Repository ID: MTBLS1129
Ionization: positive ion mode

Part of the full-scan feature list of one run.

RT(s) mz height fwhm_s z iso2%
152 517.907 4.9e3 2 1 -
152 300.192 4.2e3 2 - -
152 535.880 4.0e3 2 - -
152 176.071 3.4e3 2 - -
152 255.010 3.2e3 6 - -
152 173.107 2.2e4 2 - -
152 166.086 9.1e3 3 - -
152 396.876 6.9e3 3 - -
152 519.282 5.9e3 2 2 -
152 223.182 5.0e3 2 - -
152 202.015 4.2e3 16 - -
152 784.350 3.9e3 2 - -
153 588.781 7.0e3 2 - -
153 396.871 6.5e3 2 - -
153 588.527 5.7e3 2 1 -
153 195.088 4.8e3 2 - -
153 130.158 7.1e3 3 - -
153 330.203 4.1e3 3 - -
153 204.067 3.4e3 3 - -
153 471.217 3.4e3 2 - -
153 304.187 3.4e3 1 - -
153 172.097 8.9e3 1 - -
153 458.268 7.8e3 3 3 -
153 343.953 7.2e3 2 - -
153 365.156 6.9e3 2 - -
153 354.236 5.7e3 2 - -
153 396.174 5.2e3 3 - -
153 524.588 3.4e3 2 3 -
154 272.933 6.6e3 3 - -
154 481.222 6.4e3 2 2 -
154 366.159 3.7e3 2 1 -
154 374.203 3.6e3 2 2 -
154 290.945 5.2e3 44 - -
154 218.977 4.3e3 5 - -
154 415.560 4.1e3 2 3 -
154 168.025 3.6e3 19 - -
154 319.133 3.2e3 3 - -
154 229.136 1.6e4 2 1 -
154 373.280 4.2e3 3 - -
154 147.036 4.1e3 14 - -
154 324.153 3.5e3 2 - -
155 153.998 1.0e4 2 - -
155 272.936 7.3e3 2 - -
155 422.565 7.0e3 2 - -
155 358.710 5.2e3 2 - -
155 377.182 5.1e3 2 - -
155 176.555 4.2e3 28 - -
155 422.890 4.1e3 2 3 -
155 172.005 8.9e3 2 - -
155 403.198 3.9e3 1 - -
155 471.597 1.0e4 2 3 -
155 386.733 5.9e3 2 - -
155 559.353 4.1e3 2 - -
155 209.164 3.9e3 1 - -
156 471.930 6.5e3 2 3 -
156 345.201 5.1e3 2 - -
156 136.074 4.1e3 2 - -
156 144.102 2.2e4 2 - -
156 269.079 2.2e4 1 - -
156 212.089 1.7e4 2 - -
156 135.044 1.6e4 2 - -
156 190.107 5.1e3 2 - -
156 287.090 1.0e4 3 - -
156 545.291 7.9e3 2 1 -
156 389.234 7.2e3 2 2 -
156 312.191 6.3e3 3 - -
156 332.691 4.5e3 2 - -
156 358.010 4.0e3 2 - -
156 292.125 3.2e3 3 - -
156 547.176 2.0e4 2 1 -
157 273.159 1.6e4 2 1 -
157 443.753 5.9e3 2 - -
157 403.218 5.2e3 2 - -
157 395.527 3.2e3 3 - -
157 573.816 1.6e4 2 2 -
157 225.124 7.0e3 2 - -
157 382.881 5.4e3 2 - -
157 508.779 4.1e3 3 - -
157 508.269 3.5e3 2 - -
157 443.259 1.1e4 2 - -
157 455.240 8.4e3 2 3 -
157 515.253 5.6e3 2 3 -
157 341.682 5.6e3 2 - -
157 341.931 4.9e3 1 - -
157 682.356 3.4e3 2 - -
158 383.898 2.0e4 2 3 -
158 575.339 1.2e4 2 2 -
158 663.376 1.2e4 2 2 -
158 418.905 1.2e4 3 3 -
158 586.331 5.5e3 2 2 -
158 476.279 4.7e3 1 - -
158 419.582 3.7e3 2 - -
158 605.302 3.5e3 3 - -
158 163.086 3.2e3 2 - -
158 213.160 1.3e4 2 - -
158 477.239 8.1e3 3 2 -
158 265.156 6.8e3 3 - -
158 251.175 6.7e3 3 - -
158 354.236 6.4e3 5 1 -
158 608.312 5.3e3 3 2 -
158 244.165 5.0e3 2 - -
158 613.363 4.3e3 2 - -
158 217.098 4.3e3 2 - -
158 591.384 4.1e3 2 - -
158 177.138 3.9e3 6 - -
158 255.945 1.1e4 4 - -
158 185.164 1.0e4 2 - -
158 320.123 8.1e3 2 1 -
158 425.743 8.0e3 2 - -
158 281.185 7.9e3 2 - -
158 425.488 7.8e3 2 - -
158 304.180 6.6e3 2 2 -
158 567.313 3.6e3 2 - -
159 421.756 6.4e3 2 2 -
159 483.938 4.1e3 2 - -
159 725.401 3.9e3 2 2 -
159 363.208 3.1e3 2 - -
159 346.222 1.0e4 2 - -
159 279.092 7.6e3 4 1 -
159 332.217 6.2e3 2 - -
159 257.975 5.3e3 14 - -
159 305.167 4.3e3 3 - -
159 147.033 3.6e3 2 - -
159 518.830 3.3e3 2 - -
159 360.212 5.0e3 2 - -
159 201.124 4.1e3 3 - -
160 272.933 7.0e3 5 - -
160 409.182 6.5e3 2 - -
160 362.238 4.3e3 3 - -
160 253.118 1.6e4 2 1 -
160 195.112 6.5e3 2 - -
160 312.153 4.5e3 3 - -
160 101.950 4.0e3 39 - -
160 599.387 3.1e3 2 1 -
160 126.991 4.9e3 22 - -
160 687.318 3.2e3 2 2 -
161 172.112 7.6e3 2 - -
161 236.999 4.8e3 7 - -
161 163.086 4.5e3 2 - -
161 135.091 3.8e3 2 - -
161 211.144 3.4e3 2 - -
161 289.153 3.4e3 2 - -
161 255.942 1.1e4 3 - -
161 266.140 1.1e4 3 - -
161 577.318 4.2e3 2 2 -
161 330.694 3.4e3 2 - -
161 333.144 2.0e4 2 - -
161 272.186 1.7e4 2 - -
161 377.145 1.6e4 2 1 -
161 417.450 1.5e4 2 2 -
161 417.706 1.3e4 2 - -
161 245.186 1.1e4 2 - -
161 556.264 9.2e3 2 3 -
161 814.917 8.4e3 2 2 -
161 399.126 7.6e3 2 1 -
161 409.725 5.8e3 2 - -
161 537.612 5.0e3 2 3 -
161 171.112 4.3e3 4 - -
161 427.195 4.1e3 3 - -
161 297.125 3.2e3 2 - -
161 328.225 3.2e3 3 - -
161 251.175 1.3e4 2 - -
161 288.192 8.1e3 2 - -
161 379.207 4.9e3 3 3 -
161 218.974 4.5e3 9 - -
161 672.353 4.3e3 3 2 -
162 215.125 1.2e4 3 - -
162 330.201 4.3e3 3 - -
162 407.182 3.2e3 2 - -
162 231.113 1.9e4 2 1 -
162 336.189 1.4e4 3 3 -
162 330.205 5.0e3 2 - -
162 207.122 3.4e3 2 - -
162 336.185 1.4e4 2 3 -
162 147.091 1.3e4 4 - -
162 503.779 7.2e3 2 2 -
162 417.244 5.0e3 2 - -
163 346.197 9.3e3 3 - -
163 279.092 7.2e3 5 - -
163 503.770 6.9e3 2 2 -
163 243.133 6.8e3 2 - -
163 500.212 7.0e3 1 - -
163 430.265 6.3e3 2 2 -
163 185.112 6.3e3 2 - -
163 218.151 6.2e3 23 - -
164 320.724 1.5e4 2 2 -
164 640.438 3.7e3 2 1 -
164 450.280 6.5e3 2 2 -
164 524.609 6.1e3 2 - -
164 334.141 5.9e3 3 - -
164 282.140 5.7e3 2 - -
164 622.798 4.3e3 2 2 -
164 394.873 3.8e3 1 - -
164 236.073 3.5e3 3 - -
164 413.883 1.9e4 2 3 -
164 201.122 6.6e3 2 - -
164 620.317 6.4e3 2 2 -
164 70.013 4.9e3 97 - -
164 426.533 4.3e3 1 3 -
165 255.945 1.2e4 5 - -
165 400.774 3.8e3 2 - -
165 300.199 1.7e4 3 2 -
165 415.252 1.7e4 2 - -
165 339.154 6.4e3 2 1 -
165 453.207 5.5e3 2 - -
165 373.276 4.9e3 3 - -
165 499.280 4.1e3 2 2 -
166 333.144 1.1e4 2 - -
166 222.663 7.4e3 2 - -
166 360.230 6.7e3 1 - -
166 516.943 5.8e3 2 3 -
166 420.200 5.6e3 3 - -
166 596.647 4.1e3 2 3 -
166 169.075 4.0e3 1 - -
166 389.237 3.2e3 3 - -
166 326.168 1.0e4 2 - -
166 367.194 3.5e3 2 - -
166 255.942 1.2e4 3 - -
166 343.129 8.7e3 2 - -
166 793.443 5.1e3 2 1 -
166 126.994 4.7e3 5 - -
166 680.357 4.3e3 2 1 -
166 378.219 4.1e3 4 - -
166 375.660 3.4e3 2 - -
167 327.074 1.9e4 2 1 56
167 544.628 1.4e4 2 3 -
167 356.684 9.2e3 2 2 -
167 416.201 8.9e3 2 2 -
167 495.765 7.2e3 2 - -
167 277.802 6.1e3 2 - -
167 185.023 5.1e3 11 - -
167 371.050 3.6e3 2 - -
167 425.712 3.3e3 3 2 -
167 248.223 2.2e4 1 - -
167 296.157 1.3e4 3 1 -
167 441.787 4.3e3 2 - -
167 311.201 4.1e3 2 - -
167 446.262 3.4e3 3 - -
167 420.765 1.3e4 3 2 -
167 614.345 4.0e3 3 - -
167 577.832 3.4e3 2 - -
167 328.222 1.8e4 2 1 -
167 215.093 5.4e3 66 - -
167 129.979 4.4e3 51 - -
167 303.184 4.0e3 4 - -
167 89.507 3.4e3 108 - -
168 235.106 1.1e4 2 - -
168 489.256 7.8e3 2 3 -
168 305.151 7.3e3 2 2 -
168 231.113 6.8e3 2 - -
168 609.813 4.4e3 2 - -
168 555.364 4.4e3 2 - -
168 609.296 1.0e4 3 - -
168 314.068 8.3e3 2 - -
168 447.722 7.3e3 2 - -
168 610.309 6.4e3 2 - -
168 422.732 5.5e3 2 2 -
168 218.977 4.4e3 7 - -
168 213.137 8.0e3 2 - -
168 245.135 5.7e3 1 - -
168 720.314 4.6e3 2 1 -
168 398.704 3.5e3 3 - -
169 322.107 8.4e3 2 - -
169 257.164 7.3e3 2 - -
169 161.558 6.4e3 2 - -
169 170.562 4.7e3 2 - -
169 299.090 4.5e3 2 - -
169 379.638 4.5e3 2 - -
169 547.796 3.4e3 4 - -
169 433.981 1.9e4 2 2 -
169 434.235 1.9e4 2 - -
169 429.481 1.1e4 3 2 -
169 443.719 6.8e3 2 - -
169 443.472 6.1e3 2 2 -
169 289.115 5.0e3 3 - -
169 866.945 4.9e3 2 2 -
169 187.122 4.5e3 2 - -
169 420.580 4.4e3 2 - -
169 548.284 4.3e3 3 1 -
169 265.113 4.2e3 2 - -
169 591.626 3.5e3 2 - -
169 429.729 8.8e3 2 2 -
169 469.260 7.3e3 3 2 -
169 177.953 6.8e3 56 - -
169 590.955 6.8e3 2 3 -
169 434.733 4.0e3 2 - -
169 593.312 3.4e3 2 2 -
169 521.780 3.4e3 2 1 -
169 585.629 3.3e3 2 3 -
170 300.139 4.9e3 2 - -
170 631.345 4.7e3 2 2 -
170 446.728 3.9e3 2 - -
170 310.172 8.5e3 3 - -
170 315.168 8.4e3 2 - -
170 497.238 5.3e3 2 1 -
170 236.070 3.2e3 6 - -
170 459.279 8.5e3 2 1 -
170 451.995 3.9e3 2 - -
170 619.314 3.1e3 3 1 -
171 235.181 1.8e4 1 - -
171 587.313 6.7e3 2 - -
171 601.984 3.7e3 2 3 -
171 307.484 1.1e4 3 2 -
171 350.147 6.1e3 2 - -
171 661.340 5.5e3 2 1 -
171 373.243 4.3e3 2 - -
171 451.741 4.0e3 2 2 -
171 596.655 3.7e3 3 3 -
171 308.481 3.4e3 2 - -
171 597.990 3.3e3 2 - -
171 447.994 3.3e3 2 - -
171 340.183 1.3e4 2 1 -
171 431.997 4.9e3 3 1 -
171 330.236 4.6e3 2 - -
171 447.748 3.4e3 2 - -
172 363.549 9.9e3 2 3 -
172 544.819 6.2e3 3 2 -
172 554.269 8.6e3 2 3 -
172 502.323 5.1e3 2 - -
172 394.200 4.5e3 3 - -
172 454.242 1.1e4 2 3 -
172 638.313 8.3e3 3 3 -
172 432.781 7.1e3 2 2 -
172 583.413 6.0e3 3 - -
172 403.981 5.8e3 1 - -
172 879.407 5.6e3 3 - -
172 605.394 5.5e3 3 - -
172 879.121 5.2e3 2 - -
172 879.261 5.1e3 3 - -
172 538.641 3.9e3 2 3 -
172 579.586 3.3e3 2 - -
172 523.932 2.2e4 2 3 -
172 470.255 2.1e4 1 - -
172 479.241 1.2e4 2 - -
172 478.987 1.1e4 2 2 -
172 393.955 6.6e3 2 - -
172 475.245 6.4e3 2 - -
172 404.237 6.1e3 2 - -
172 879.130 5.5e3 3 - -
172 402.689 4.8e3 2 - -
172 937.990 3.8e3 2 2 -
172 879.552 3.4e3 2 - -
173 580.830 8.9e3 2 2 -
173 724.385 6.7e3 2 1 -
173 632.987 4.2e3 2 3 -
173 402.939 4.0e3 2 - -
173 536.581 3.5e3 2 3 -
173 374.227 6.7e3 3 - -
173 257.975 4.6e3 8 - -
173 381.669 3.8e3 2 - -
173 416.247 1.1e4 2 2 -
173 562.624 1.0e4 2 3 -
173 577.553 8.4e3 2 2 -
173 577.303 6.0e3 2 2 -
173 563.287 4.2e3 2 - -
174 183.092 9.0e3 2 - -
174 300.122 6.3e3 2 - -
174 126.991 4.9e3 16 - -
174 644.331 4.0e3 2 3 -
174 475.324 3.9e3 2 - -
174 728.365 4.1e3 3 2 -
174 255.013 3.2e3 4 - -
175 460.271 1.0e4 3 1 -
175 503.302 5.2e3 2 - -
175 451.278 4.5e3 3 - -
175 592.637 1.1e4 2 3 -
175 473.003 6.9e3 2 2 -
175 218.974 4.2e3 3 - -
175 357.844 3.9e3 2 3 -
175 408.739 7.5e3 3 2 -
175 473.258 6.9e3 2 - -
175 330.143 5.2e3 2 - -
175 630.347 4.5e3 2 - -
176 285.159 1.6e4 3 - -
176 359.227 1.3e4 2 - -
176 471.258 8.6e3 3 - -
176 471.009 7.1e3 2 2 -
176 273.951 5.5e3 3 - -
176 483.758 3.5e3 2 - -
176 304.212 3.3e3 2 - -
176 588.046 9.0e3 2 2 -
176 253.085 8.8e3 2 - -
176 783.726 5.1e3 2 3 -
176 212.060 4.5e3 2 - -
176 534.040 4.3e3 3 2 -
176 627.680 3.1e3 2 - -
176 588.297 1.3e4 3 2 -
176 255.945 1.2e4 8 - -
176 541.285 3.9e3 1 1 -
176 515.954 3.4e3 2 3 -
176 316.221 3.2e3 2 - -
177 599.855 1.1e4 3 2 -
177 621.838 4.7e3 2 - -
177 136.055 3.6e3 3 - -
177 400.242 2.1e4 2 3 -
177 610.845 1.3e4 2 2 -
177 514.800 1.0e4 2 2 -
177 362.206 7.0e3 2 1 -
177 460.860 3.6e3 2 - -
177 448.545 1.4e4 2 3 -
